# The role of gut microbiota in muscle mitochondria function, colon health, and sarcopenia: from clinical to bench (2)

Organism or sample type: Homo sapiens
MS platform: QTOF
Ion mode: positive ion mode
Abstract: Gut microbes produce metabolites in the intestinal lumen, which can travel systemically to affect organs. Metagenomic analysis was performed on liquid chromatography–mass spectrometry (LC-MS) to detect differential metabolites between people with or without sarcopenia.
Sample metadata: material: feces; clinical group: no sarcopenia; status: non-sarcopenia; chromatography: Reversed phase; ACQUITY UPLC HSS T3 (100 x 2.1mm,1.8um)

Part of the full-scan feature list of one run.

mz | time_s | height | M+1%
197.081 | 106 | 2.5e2 | -
127.039 | 107 | 6.5e2 | -
195.147 | 107 | 4.7e2 | -
69.070 | 107 | 4.2e2 | -
271.081 | 107 | 4.2e2 | -
286.129 | 107 | 2.9e2 | -
209.129 | 107 | 5.0e2 | -
268.125 | 108 | 4.3e2 | -
141.040 | 108 | 6.7e2 | -
253.117 | 108 | 4.5e2 | -
95.049 | 108 | 3.0e2 | -
79.055 | 109 | 1.3e3 | -
91.055 | 109 | 1.2e3 | -
93.070 | 109 | 9.5e2 | -
204.034 | 109 | 9.2e2 | -
339.039 | 109 | 8.5e2 | -
175.008 | 109 | 6.7e2 | -
369.112 | 109 | 5.7e2 | -
275.196 | 109 | 4.7e2 | -
295.129 | 109 | 4.6e2 | -
280.026 | 109 | 4.6e2 | -
204.087 | 109 | 4.4e2 | -
186.077 | 109 | 4.1e2 | -
237.123 | 109 | 3.3e2 | -
302.007 | 109 | 2.9e2 | -
226.109 | 109 | 2.7e2 | -
149.060 | 109 | 1.4e3 | -
188.067 | 109 | 6.1e2 | -
210.050 | 109 | 5.5e2 | -
105.045 | 109 | 4.5e2 | -
223.144 | 109 | 4.1e2 | -
286.035 | 109 | 3.7e2 | -
228.133 | 109 | 3.3e2 | -
170.129 | 110 | 1.0e3 | -
267.029 | 110 | 7.5e2 | -
231.078 | 110 | 5.1e2 | -
158.082 | 110 | 4.2e2 | -
190.988 | 110 | 3.0e2 | -
290.171 | 110 | 3.3e2 | -
162.055 | 110 | 3.0e2 | -
